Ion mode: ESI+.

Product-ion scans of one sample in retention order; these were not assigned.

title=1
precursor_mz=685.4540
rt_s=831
mz 519.6797 | i 0.6
mz 685.4517 | i 100.0
$$$$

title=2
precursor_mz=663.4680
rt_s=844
mz 327.0869 | i 31.2
mz 383.1497 | i 53.2
mz 384.1522 | i 8.0
mz 439.2142 | i 85.6
mz 440.2173 | i 17.0
mz 495.2786 | i 100.0
mz 496.2817 | i 26.1
mz 497.2865 | i 3.6
mz 551.3442 | i 9.4
mz 552.3451 | i 3.7
$$$$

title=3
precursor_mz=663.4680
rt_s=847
mz 327.0859 | i 35.4
mz 328.0869 | i 4.4
mz 383.1494 | i 54.5
mz 384.1578 | i 7.7
mz 439.2132 | i 78.0
mz 440.2177 | i 16.2
mz 495.2792 | i 100.0
mz 496.2826 | i 25.5
mz 551.3426 | i 10.3
mz 552.3438 | i 4.1
$$$$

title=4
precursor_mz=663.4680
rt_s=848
mz 327.0887 | i 25.4
mz 383.1518 | i 42.6
mz 384.1538 | i 10.4
mz 439.2139 | i 82.9
mz 440.2160 | i 16.9
mz 441.2255 | i 3.0
mz 495.2795 | i 100.0
mz 496.2788 | i 31.5
mz 551.3510 | i 4.5
mz 552.3441 | i 3.9
$$$$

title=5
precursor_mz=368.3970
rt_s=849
mz 88.0785 | i 9.9
mz 116.1146 | i 3.6
mz 165.9787 | i 8.3
mz 200.2085 | i 66.6
mz 201.2114 | i 7.6
mz 250.9754 | i 4.2
mz 252.9618 | i 5.4
mz 267.0077 | i 5.3
mz 324.3349 | i 8.8
mz 368.3998 | i 100.0
$$$$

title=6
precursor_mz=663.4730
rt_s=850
mz 327.0884 | i 22.7
mz 383.1496 | i 50.5
mz 384.1489 | i 6.5
mz 439.2154 | i 71.5
mz 440.2138 | i 16.0
mz 495.2786 | i 100.0
mz 496.2829 | i 23.8
mz 551.3409 | i 7.8
mz 552.3461 | i 5.4
mz 663.4733 | i 4.2
$$$$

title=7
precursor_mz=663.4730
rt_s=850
mz 197.0461 | i 6.1
mz 327.0877 | i 43.0
mz 383.1496 | i 36.2
mz 384.1546 | i 8.1
mz 439.2158 | i 76.4
mz 440.2178 | i 17.7
mz 495.2779 | i 100.0
mz 496.2816 | i 24.2
mz 551.3441 | i 10.8
mz 663.4802 | i 5.5
$$$$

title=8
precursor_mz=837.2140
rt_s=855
mz 283.0523 | i 0.7
mz 837.2142 | i 100.0
$$$$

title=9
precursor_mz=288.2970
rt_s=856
mz 68.0522 | i 5.3
mz 70.0690 | i 40.5
mz 85.1051 | i 13.4
mz 88.0810 | i 100.0
mz 106.0900 | i 73.2
mz 107.0946 | i 10.7
mz 128.0585 | i 15.0
mz 132.9845 | i 9.6
mz 226.2560 | i 6.6
mz 288.2998 | i 62.2
$$$$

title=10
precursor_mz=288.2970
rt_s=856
mz 70.0677 | i 41.2
mz 71.0923 | i 8.9
mz 85.1040 | i 9.5
mz 88.0791 | i 100.0
mz 102.0933 | i 12.1
mz 106.0900 | i 60.7
mz 134.1056 | i 12.5
mz 270.2936 | i 29.3
mz 271.2852 | i 13.5
mz 288.2982 | i 47.7
$$$$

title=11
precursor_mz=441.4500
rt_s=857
mz 212.2444 | i 10.6
mz 230.2556 | i 100.0
mz 231.2583 | i 14.6
$$$$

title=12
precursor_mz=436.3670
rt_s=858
mz 91.0581 | i 100.0
mz 92.0613 | i 6.3
mz 106.0692 | i 7.0
mz 165.0746 | i 8.4
mz 166.0823 | i 12.7
mz 181.1072 | i 15.9
$$$$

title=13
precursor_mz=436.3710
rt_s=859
mz 91.0583 | i 100.0
mz 92.0640 | i 4.7
mz 106.0700 | i 3.1
mz 165.0746 | i 7.4
mz 166.0834 | i 12.8
mz 181.1087 | i 21.7
$$$$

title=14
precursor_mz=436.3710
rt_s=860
mz 91.0581 | i 100.0
mz 92.0614 | i 3.7
mz 106.0692 | i 7.9
mz 165.0757 | i 5.0
mz 166.0827 | i 10.1
mz 181.1083 | i 14.0
mz 182.1076 | i 3.9
$$$$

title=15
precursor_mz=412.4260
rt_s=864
mz 212.2440 | i 24.1
mz 213.2473 | i 3.7
mz 227.2093 | i 9.0
mz 230.2551 | i 100.0
mz 231.2565 | i 14.0
$$$$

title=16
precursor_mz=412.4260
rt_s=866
mz 212.2442 | i 25.1
mz 227.2073 | i 12.8
mz 230.2550 | i 100.0
mz 231.2574 | i 11.7
$$$$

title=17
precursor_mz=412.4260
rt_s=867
mz 212.2449 | i 29.1
mz 213.2491 | i 4.7
mz 227.2066 | i 9.0
mz 230.2554 | i 100.0
mz 231.2590 | i 13.1
mz 394.4127 | i 3.7
$$$$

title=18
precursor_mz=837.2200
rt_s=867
mz 283.0550 | i 0.8
mz 837.2158 | i 100.0
$$$$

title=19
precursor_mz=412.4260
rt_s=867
mz 212.2437 | i 24.6
mz 227.2075 | i 11.6
mz 230.2553 | i 100.0
mz 231.2588 | i 12.2
$$$$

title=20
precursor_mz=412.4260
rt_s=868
mz 212.2438 | i 25.2
mz 213.2436 | i 4.1
mz 227.2083 | i 7.2
mz 230.2554 | i 100.0
mz 231.2584 | i 11.9
$$$$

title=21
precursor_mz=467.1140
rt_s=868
mz 88.1184 | i 2.6
mz 130.0621 | i 2.8
mz 189.0947 | i 2.9
mz 200.2409 | i 4.6
mz 212.2499 | i 6.1
mz 240.2371 | i 4.1
mz 271.2933 | i 3.6
mz 298.3206 | i 4.1
mz 299.3155 | i 2.8
mz 467.1147 | i 100.0
$$$$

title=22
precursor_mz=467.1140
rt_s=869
mz 97.1044 | i 2.4
mz 98.0956 | i 2.9
mz 105.0746 | i 3.5
mz 157.1388 | i 3.1
mz 207.0332 | i 6.5
mz 258.2598 | i 2.9
mz 270.2949 | i 4.6
mz 298.1156 | i 2.5
mz 299.3134 | i 2.8
mz 467.1150 | i 100.0
$$$$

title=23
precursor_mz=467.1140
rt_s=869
mz 116.1069 | i 4.5
mz 200.1143 | i 1.8
mz 230.2621 | i 2.1
mz 253.1095 | i 5.6
mz 269.2486 | i 1.8
mz 298.3146 | i 3.1
mz 385.8459 | i 2.2
mz 397.0001 | i 1.8
mz 432.1870 | i 2.1
mz 467.1143 | i 100.0
$$$$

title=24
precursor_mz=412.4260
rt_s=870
mz 95.0887 | i 3.5
mz 212.2438 | i 25.6
mz 227.2074 | i 12.9
mz 230.2554 | i 100.0
mz 231.2577 | i 12.0
$$$$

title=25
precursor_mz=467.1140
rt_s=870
mz 116.0553 | i 2.8
mz 139.0793 | i 4.1
mz 172.1136 | i 2.6
mz 182.1109 | i 2.8
mz 228.2424 | i 4.0
mz 298.3209 | i 9.5
mz 303.1619 | i 2.6
mz 328.0429 | i 3.2
mz 364.8418 | i 2.6
mz 467.1163 | i 100.0
$$$$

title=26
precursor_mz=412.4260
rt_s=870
mz 212.2447 | i 30.0
mz 213.2469 | i 3.9
mz 227.2068 | i 8.2
mz 230.2553 | i 100.0
mz 231.2616 | i 11.3
$$$$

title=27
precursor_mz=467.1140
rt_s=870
mz 102.0948 | i 2.8
mz 200.2474 | i 5.1
mz 224.0489 | i 4.7
mz 226.2490 | i 9.7
mz 233.1695 | i 3.2
mz 244.2613 | i 7.1
mz 254.2935 | i 4.9
mz 299.3199 | i 5.3
mz 334.8236 | i 3.4
mz 467.1184 | i 100.0
$$$$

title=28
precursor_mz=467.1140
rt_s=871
mz 111.1218 | i 8.9
mz 198.1276 | i 9.6
mz 270.2800 | i 27.9
mz 281.0598 | i 4.4
mz 298.3194 | i 16.1
mz 298.3432 | i 6.0
mz 398.1470 | i 6.2
mz 425.4678 | i 4.5
mz 450.3036 | i 18.4
mz 467.1130 | i 100.0
$$$$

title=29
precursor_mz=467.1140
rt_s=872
mz 86.0696 | i 6.7
mz 116.1063 | i 6.1
mz 116.1152 | i 7.2
mz 161.1121 | i 31.4
mz 228.2375 | i 6.3
mz 280.3047 | i 9.1
mz 298.3143 | i 15.2
mz 433.2075 | i 8.9
mz 451.3513 | i 11.7
mz 467.1124 | i 100.0
$$$$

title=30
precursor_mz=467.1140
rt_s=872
mz 93.0719 | i 19.1
mz 200.1177 | i 8.0
mz 200.2442 | i 7.3
mz 224.0663 | i 13.0
mz 227.2701 | i 7.5
mz 298.3269 | i 17.5
mz 299.3217 | i 25.0
mz 300.3294 | i 8.9
mz 398.3249 | i 7.5
mz 467.1155 | i 100.0
$$$$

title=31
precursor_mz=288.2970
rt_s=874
mz 70.0690 | i 45.7
mz 88.0803 | i 100.0
mz 102.0934 | i 18.8
mz 106.0917 | i 74.5
mz 107.0942 | i 9.9
mz 150.0690 | i 9.2
mz 222.9352 | i 9.7
mz 252.9565 | i 7.7
mz 270.2935 | i 24.4
mz 288.2988 | i 55.4
$$$$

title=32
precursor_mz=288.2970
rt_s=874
mz 70.0679 | i 39.5
mz 71.0839 | i 12.9
mz 85.1063 | i 12.1
mz 88.0792 | i 93.4
mz 106.0912 | i 100.0
mz 150.0686 | i 7.6
mz 248.9989 | i 7.9
mz 250.9763 | i 14.4
mz 270.3104 | i 9.3
mz 288.2989 | i 65.9
$$$$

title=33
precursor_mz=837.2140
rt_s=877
mz 283.0603 | i 0.5
mz 837.2145 | i 100.0
$$$$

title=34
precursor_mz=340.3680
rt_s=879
mz 83.0906 | i 10.2
mz 88.0811 | i 25.5
mz 98.0717 | i 12.0
mz 102.0974 | i 29.5
mz 108.0924 | i 9.9
mz 109.1036 | i 4.6
mz 116.1110 | i 9.7
mz 117.1107 | i 6.2
mz 139.1160 | i 5.4
mz 340.3689 | i 100.0
$$$$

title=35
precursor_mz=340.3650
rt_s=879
mz 69.0752 | i 23.2
mz 83.0902 | i 11.4
mz 88.0795 | i 45.0
mz 93.0739 | i 9.4
mz 97.1049 | i 14.6
mz 100.0791 | i 9.8
mz 102.0954 | i 27.8
mz 116.1097 | i 21.4
mz 256.2595 | i 12.0
mz 340.3647 | i 100.0
$$$$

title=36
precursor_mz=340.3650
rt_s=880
mz 84.0928 | i 6.2
mz 88.0817 | i 30.6
mz 89.0784 | i 6.1
mz 94.0657 | i 6.1
mz 97.0663 | i 6.0
mz 102.0987 | i 34.7
mz 116.1106 | i 6.0
mz 134.0912 | i 11.6
mz 135.1209 | i 17.8
mz 340.3655 | i 100.0
$$$$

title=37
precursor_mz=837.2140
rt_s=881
mz 149.0480 | i 0.7
mz 283.0612 | i 0.6
mz 343.0237 | i 1.0
mz 361.0325 | i 0.8
mz 823.2860 | i 0.5
mz 837.2141 | i 100.0
$$$$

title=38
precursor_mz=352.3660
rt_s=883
mz 86.1006 | i 25.1
mz 87.1018 | i 1.1
mz 95.0880 | i 0.8
mz 142.1261 | i 1.6
mz 156.1424 | i 2.4
mz 267.0208 | i 1.1
mz 352.3671 | i 100.0
$$$$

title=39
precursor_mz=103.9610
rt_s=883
mz 65.0428 | i 21.2
mz 67.0452 | i 21.2
mz 67.0555 | i 39.8
mz 67.0621 | i 23.7
mz 77.0418 | i 84.8
mz 81.0656 | i 19.5
mz 92.0548 | i 100.0
mz 93.0633 | i 20.3
$$$$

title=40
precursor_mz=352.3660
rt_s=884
mz 86.1003 | i 27.3
mz 87.1045 | i 1.3
mz 140.1112 | i 1.2
mz 142.1280 | i 3.3
mz 156.1442 | i 2.1
mz 170.1610 | i 1.5
mz 352.3669 | i 100.0
$$$$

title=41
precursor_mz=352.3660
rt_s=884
mz 84.0818 | i 1.6
mz 86.1007 | i 26.1
mz 87.1024 | i 1.7
mz 112.0793 | i 1.3
mz 140.1118 | i 1.2
mz 142.1308 | i 1.4
mz 156.1420 | i 2.1
mz 352.3667 | i 100.0
$$$$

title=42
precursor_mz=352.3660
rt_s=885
mz 84.0835 | i 1.3
mz 86.1001 | i 26.0
mz 87.1024 | i 0.9
mz 140.1139 | i 1.0
mz 142.1272 | i 1.4
mz 156.1420 | i 2.6
mz 352.3668 | i 100.0
$$$$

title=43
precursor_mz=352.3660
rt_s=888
mz 69.0715 | i 1.6
mz 84.0858 | i 2.8
mz 86.1006 | i 29.6
mz 95.0898 | i 1.7
mz 109.1082 | i 1.7
mz 142.1276 | i 1.7
mz 170.1558 | i 2.3
mz 213.0077 | i 1.1
mz 270.0599 | i 1.2
mz 352.3662 | i 100.0
$$$$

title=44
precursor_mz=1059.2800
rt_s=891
mz 221.0919 | i 1.0
mz 281.0613 | i 0.8
mz 283.0643 | i 0.8
mz 357.0760 | i 0.7
mz 679.7137 | i 0.5
mz 1059.2770 | i 100.0
$$$$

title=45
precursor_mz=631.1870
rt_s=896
mz 93.0707 | i 1.5
mz 128.9707 | i 2.2
mz 136.0199 | i 1.2
mz 199.0381 | i 1.2
mz 268.0052 | i 1.1
mz 268.9883 | i 1.0
mz 281.0597 | i 1.6
mz 301.0763 | i 0.9
mz 358.0731 | i 1.1
mz 631.1879 | i 100.0
$$$$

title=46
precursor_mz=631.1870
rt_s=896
mz 88.0792 | i 1.1
mz 109.1111 | i 1.2
mz 125.1401 | i 2.6
mz 227.0395 | i 2.7
mz 270.9896 | i 0.8
mz 321.2369 | i 1.5
mz 354.7338 | i 0.8
mz 481.3004 | i 0.8
mz 620.7168 | i 1.9
mz 631.1855 | i 100.0
$$$$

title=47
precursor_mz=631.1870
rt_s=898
mz 210.0326 | i 1.3
mz 254.2610 | i 0.8
mz 270.9993 | i 0.8
mz 307.2043 | i 0.9
mz 542.4989 | i 1.3
mz 612.9604 | i 0.8
mz 614.4874 | i 0.8
mz 619.0738 | i 1.7
mz 623.3158 | i 1.0
mz 631.1852 | i 100.0
$$$$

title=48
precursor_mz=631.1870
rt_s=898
mz 147.0718 | i 1.7
mz 185.1297 | i 2.1
mz 209.0213 | i 3.7
mz 226.0502 | i 1.9
mz 284.0528 | i 3.4
mz 316.3362 | i 1.8
mz 350.3635 | i 1.6
mz 426.2100 | i 2.9
mz 496.4847 | i 1.8
mz 631.1865 | i 100.0
$$$$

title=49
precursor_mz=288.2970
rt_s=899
mz 70.0688 | i 19.8
mz 88.0793 | i 100.0
mz 102.0915 | i 7.6
mz 106.0910 | i 56.4
mz 148.0863 | i 5.7
mz 148.0985 | i 9.0
mz 243.0950 | i 5.7
mz 248.9925 | i 4.4
mz 250.9717 | i 11.1
mz 270.2836 | i 6.0
$$$$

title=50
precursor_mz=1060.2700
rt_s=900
mz 281.0569 | i 0.8
mz 1060.2760 | i 100.0
$$$$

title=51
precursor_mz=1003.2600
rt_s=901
mz 1003.2667 | i 100.0
$$$$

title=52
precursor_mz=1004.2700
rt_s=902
mz 1003.2670 | i 90.6
mz 1004.2669 | i 100.0
$$$$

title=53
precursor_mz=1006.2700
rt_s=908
mz 1004.2673 | i 2.2
mz 1006.2659 | i 100.0
$$$$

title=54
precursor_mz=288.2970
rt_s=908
mz 70.0674 | i 51.5
mz 71.0876 | i 6.3
mz 88.0789 | i 100.0
mz 102.0942 | i 12.4
mz 106.0907 | i 65.4
mz 168.0333 | i 7.4
mz 186.0270 | i 6.9
mz 193.0241 | i 13.5
mz 248.9926 | i 10.5
mz 249.0034 | i 6.1
$$$$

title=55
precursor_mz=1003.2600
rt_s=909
mz 693.4868 | i 0.6
mz 694.5126 | i 0.6
mz 1001.7258 | i 1.0
mz 1003.2671 | i 100.0
$$$$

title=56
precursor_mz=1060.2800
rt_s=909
mz 1059.2754 | i 82.7
mz 1060.2769 | i 100.0
$$$$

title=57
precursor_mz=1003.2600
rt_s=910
mz 291.2405 | i 0.6
mz 693.4874 | i 1.2
mz 694.4982 | i 0.5
mz 1001.7253 | i 1.6
mz 1003.2672 | i 100.0
$$$$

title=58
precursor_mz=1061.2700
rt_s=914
mz 344.0236 | i 0.6
mz 1059.2811 | i 2.1
mz 1061.2762 | i 100.0
$$$$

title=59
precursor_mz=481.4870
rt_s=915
mz 88.0799 | i 28.6
mz 212.2416 | i 3.0
mz 240.2395 | i 100.0
mz 241.2444 | i 11.0
mz 242.2553 | i 33.9
mz 243.2604 | i 5.7
mz 252.2393 | i 3.4
$$$$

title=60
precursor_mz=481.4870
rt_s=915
mz 88.0794 | i 21.6
mz 240.2393 | i 100.0
mz 241.2403 | i 13.4
mz 242.2544 | i 29.3
mz 243.2567 | i 3.4
mz 252.2394 | i 3.2
$$$$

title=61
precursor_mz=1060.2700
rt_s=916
mz 283.0553 | i 0.7
mz 1060.2758 | i 100.0
$$$$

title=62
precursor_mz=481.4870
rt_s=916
mz 88.0798 | i 20.0
mz 240.2398 | i 100.0
mz 241.2435 | i 13.2
mz 242.2542 | i 28.4
$$$$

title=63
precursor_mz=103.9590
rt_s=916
mz 65.0406 | i 22.9
mz 66.0392 | i 32.8
mz 67.0462 | i 15.4
mz 77.0392 | i 11.4
mz 78.0340 | i 11.4
mz 79.0594 | i 11.4
mz 81.0721 | i 11.4
mz 92.0537 | i 100.0
mz 94.0395 | i 12.9
$$$$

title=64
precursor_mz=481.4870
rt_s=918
mz 88.0796 | i 25.2
mz 212.2475 | i 4.6
mz 240.2404 | i 100.0
mz 241.2427 | i 12.5
mz 242.2545 | i 32.8
mz 243.2553 | i 5.2
$$$$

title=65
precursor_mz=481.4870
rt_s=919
mz 88.0797 | i 17.1
mz 240.2403 | i 100.0
mz 241.2431 | i 17.8
mz 242.2550 | i 25.8
mz 243.2607 | i 4.2
mz 252.2366 | i 4.7
$$$$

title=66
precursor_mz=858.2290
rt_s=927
mz 856.2269 | i 3.7
mz 858.2238 | i 100.0
$$$$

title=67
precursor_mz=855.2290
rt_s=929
mz 838.6212 | i 0.5
mz 853.5740 | i 0.8
mz 855.2260 | i 100.0
$$$$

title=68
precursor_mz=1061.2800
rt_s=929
mz 1059.2828 | i 1.9
mz 1061.2762 | i 100.0
$$$$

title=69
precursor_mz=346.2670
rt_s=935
mz 109.0151 | i 4.2
mz 117.0617 | i 1.4
mz 148.0260 | i 2.5
mz 149.0348 | i 46.0
mz 150.0395 | i 10.9
mz 162.0427 | i 28.3
mz 163.0468 | i 2.4
mz 176.0554 | i 1.9
mz 346.2658 | i 100.0
$$$$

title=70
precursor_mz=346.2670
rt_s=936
mz 109.0161 | i 3.4
mz 117.0620 | i 1.8
mz 136.0261 | i 3.1
mz 148.0261 | i 3.1
mz 149.0343 | i 43.7
mz 150.0399 | i 10.0
mz 162.0420 | i 26.9
mz 163.0461 | i 2.7
mz 346.2655 | i 100.0
$$$$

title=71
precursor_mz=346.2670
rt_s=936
mz 109.0153 | i 3.3
mz 136.0260 | i 1.8
mz 148.0256 | i 3.2
mz 149.0343 | i 47.1
mz 150.0414 | i 8.8
mz 162.0421 | i 22.9
mz 163.0496 | i 2.6
mz 176.0574 | i 2.2
mz 346.2654 | i 100.0
$$$$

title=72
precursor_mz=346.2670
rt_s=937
mz 109.0156 | i 5.0
mz 136.0265 | i 2.3
mz 148.0293 | i 3.4
mz 149.0344 | i 44.5
mz 150.0411 | i 10.0
mz 151.0329 | i 1.4
mz 162.0419 | i 22.2
mz 163.0469 | i 3.8
mz 176.0572 | i 2.0
mz 346.2658 | i 100.0
$$$$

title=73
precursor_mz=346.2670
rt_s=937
mz 109.0141 | i 3.2
mz 136.0254 | i 2.1
mz 148.0232 | i 3.5
mz 149.0340 | i 44.2
mz 150.0395 | i 10.9
mz 162.0426 | i 24.9
mz 163.0463 | i 2.8
mz 176.0597 | i 1.9
mz 346.2652 | i 100.0
$$$$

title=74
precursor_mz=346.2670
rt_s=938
mz 109.0158 | i 3.2
mz 136.0234 | i 3.1
mz 148.0289 | i 1.8
mz 149.0345 | i 41.9
mz 150.0409 | i 9.7
mz 151.0334 | i 1.9
mz 162.0434 | i 20.0
mz 163.0487 | i 2.9
mz 346.2661 | i 100.0
$$$$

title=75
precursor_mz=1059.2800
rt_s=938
mz 281.0610 | i 0.5
mz 282.0581 | i 0.6
mz 283.0503 | i 0.6
mz 355.0724 | i 1.1
mz 1059.2777 | i 100.0
$$$$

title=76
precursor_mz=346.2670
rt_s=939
mz 109.0166 | i 3.2
mz 117.0604 | i 1.9
mz 136.0268 | i 2.1
mz 149.0336 | i 43.3
mz 150.0423 | i 10.1
mz 162.0434 | i 19.1
mz 163.0481 | i 4.0
mz 176.0564 | i 2.4
mz 190.0734 | i 1.8
mz 346.2654 | i 100.0
$$$$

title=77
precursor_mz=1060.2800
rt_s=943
mz 221.0936 | i 0.7
mz 1060.2773 | i 100.0
$$$$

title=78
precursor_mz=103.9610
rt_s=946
mz 63.0259 | i 38.5
mz 65.0417 | i 100.0
mz 77.0435 | i 16.8
mz 78.0370 | i 83.9
mz 79.0551 | i 53.1
mz 80.0534 | i 16.1
mz 89.0385 | i 24.5
mz 92.0539 | i 93.7
mz 93.0657 | i 21.0
$$$$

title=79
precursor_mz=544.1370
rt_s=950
mz 543.1339 | i 100.0
mz 543.2010 | i 0.8
mz 544.1336 | i 56.0
$$$$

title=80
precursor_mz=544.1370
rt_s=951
mz 543.1332 | i 100.0
mz 543.2009 | i 1.0
mz 544.1332 | i 61.2
$$$$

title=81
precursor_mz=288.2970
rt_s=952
mz 70.0689 | i 34.7
mz 71.0694 | i 7.3
mz 86.0645 | i 8.8
mz 88.0793 | i 100.0
mz 106.0905 | i 61.8
mz 179.0068 | i 6.3
mz 236.2410 | i 10.9
mz 249.9937 | i 6.9
mz 250.9666 | i 7.7
mz 288.2928 | i 44.6
$$$$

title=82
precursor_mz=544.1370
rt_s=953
mz 543.1331 | i 100.0
mz 544.1328 | i 58.4
$$$$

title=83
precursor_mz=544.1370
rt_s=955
mz 543.1320 | i 100.0
mz 543.2112 | i 0.6
mz 544.1332 | i 58.7
$$$$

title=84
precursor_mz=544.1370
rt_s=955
mz 543.1319 | i 100.0
mz 544.1329 | i 53.1
$$$$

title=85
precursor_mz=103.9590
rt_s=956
mz 65.0431 | i 53.5
mz 67.0548 | i 22.2
mz 77.0371 | i 43.4
mz 77.0446 | i 76.8
mz 79.0529 | i 28.3
mz 79.0589 | i 23.2
mz 92.0548 | i 75.8
mz 92.1291 | i 33.3
mz 93.0602 | i 100.0
$$$$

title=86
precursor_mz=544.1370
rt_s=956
mz 413.1800 | i 1.5
mz 544.1317 | i 100.0
$$$$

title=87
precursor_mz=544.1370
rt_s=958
mz 142.9442 | i 1.0
mz 149.1240 | i 1.0
mz 164.1428 | i 1.1
mz 249.1612 | i 1.1
mz 298.3221 | i 1.0
mz 402.3886 | i 1.0
mz 420.8730 | i 2.3
mz 442.4101 | i 1.0
mz 544.1324 | i 100.0
$$$$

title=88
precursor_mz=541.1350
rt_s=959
mz 541.1335 | i 100.0
$$$$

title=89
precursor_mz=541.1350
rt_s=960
mz 309.7995 | i 0.9
mz 541.1343 | i 100.0
$$$$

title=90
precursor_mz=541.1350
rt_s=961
mz 283.0580 | i 0.6
mz 541.1341 | i 100.0
$$$$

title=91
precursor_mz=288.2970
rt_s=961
mz 70.0678 | i 51.4
mz 71.0901 | i 6.2
mz 85.1049 | i 6.7
mz 88.0789 | i 100.0
mz 102.0977 | i 6.7
mz 106.0897 | i 91.2
mz 252.9534 | i 9.4
mz 270.2935 | i 19.5
mz 283.8142 | i 6.0
mz 288.2957 | i 75.8
$$$$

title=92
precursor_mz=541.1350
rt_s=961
mz 541.1341 | i 100.0
mz 541.2054 | i 2.7
mz 541.3312 | i 0.9
$$$$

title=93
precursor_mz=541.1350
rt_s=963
mz 79.0541 | i 1.1
mz 121.1075 | i 0.5
mz 223.1467 | i 1.3
mz 269.0616 | i 0.5
mz 409.3587 | i 0.5
mz 470.3445 | i 0.9
mz 470.8236 | i 0.5
mz 520.9260 | i 0.7
mz 530.8422 | i 1.2
mz 541.1339 | i 100.0
$$$$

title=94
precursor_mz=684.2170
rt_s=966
mz 73.0505 | i 12.8
mz 147.0707 | i 29.6
mz 149.0503 | i 13.9
mz 207.0387 | i 23.9
mz 221.0902 | i 32.4
mz 267.0070 | i 27.0
mz 281.0596 | i 21.7
mz 324.9961 | i 16.1
mz 341.0268 | i 100.0
mz 342.0280 | i 25.0
$$$$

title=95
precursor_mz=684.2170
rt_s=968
mz 73.0501 | i 12.3
mz 147.0700 | i 25.3
mz 149.0501 | i 13.3
mz 207.0388 | i 28.0
mz 221.0907 | i 35.9
mz 267.0076 | i 23.0
mz 281.0585 | i 22.2
mz 341.0273 | i 100.0
mz 342.0273 | i 20.3
mz 343.0260 | i 12.2
$$$$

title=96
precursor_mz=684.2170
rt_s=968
mz 73.0508 | i 13.9
mz 147.0707 | i 28.1
mz 149.0499 | i 18.5
mz 207.0388 | i 23.1
mz 221.0912 | i 32.8
mz 267.0071 | i 26.6
mz 281.0581 | i 25.9
mz 341.0268 | i 100.0
mz 342.0284 | i 25.8
mz 355.0785 | i 14.8
$$$$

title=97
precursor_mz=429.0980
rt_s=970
mz 73.0504 | i 57.0
mz 81.0761 | i 15.0
mz 147.0698 | i 100.0
mz 148.0738 | i 34.5
mz 149.0499 | i 42.9
mz 207.0392 | i 19.9
mz 225.0474 | i 26.3
mz 324.9935 | i 78.6
mz 326.9900 | i 22.1
mz 341.0303 | i 19.5
$$$$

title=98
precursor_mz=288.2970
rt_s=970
mz 70.0690 | i 25.4
mz 88.0790 | i 100.0
mz 89.0865 | i 5.8
mz 106.0903 | i 86.0
mz 151.1328 | i 7.8
mz 176.0957 | i 6.4
mz 178.9707 | i 10.0
mz 205.0297 | i 6.5
mz 250.9744 | i 11.0
mz 288.2984 | i 43.7
$$$$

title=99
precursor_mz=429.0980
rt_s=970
mz 73.0506 | i 98.3
mz 131.0380 | i 18.0
mz 147.0693 | i 100.0
mz 149.0512 | i 79.4
mz 150.0415 | i 19.9
mz 207.0419 | i 41.2
mz 324.9884 | i 39.2
mz 325.9993 | i 17.7
mz 341.0342 | i 17.7
mz 343.0221 | i 14.9
$$$$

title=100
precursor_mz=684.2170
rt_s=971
mz 73.0506 | i 13.3
mz 147.0709 | i 25.7
mz 149.0493 | i 14.9
mz 207.0380 | i 23.8
mz 221.0908 | i 30.9
mz 267.0065 | i 25.0
mz 281.0583 | i 20.9
mz 341.0263 | i 100.0
mz 342.0273 | i 17.6
mz 355.0772 | i 10.6
$$$$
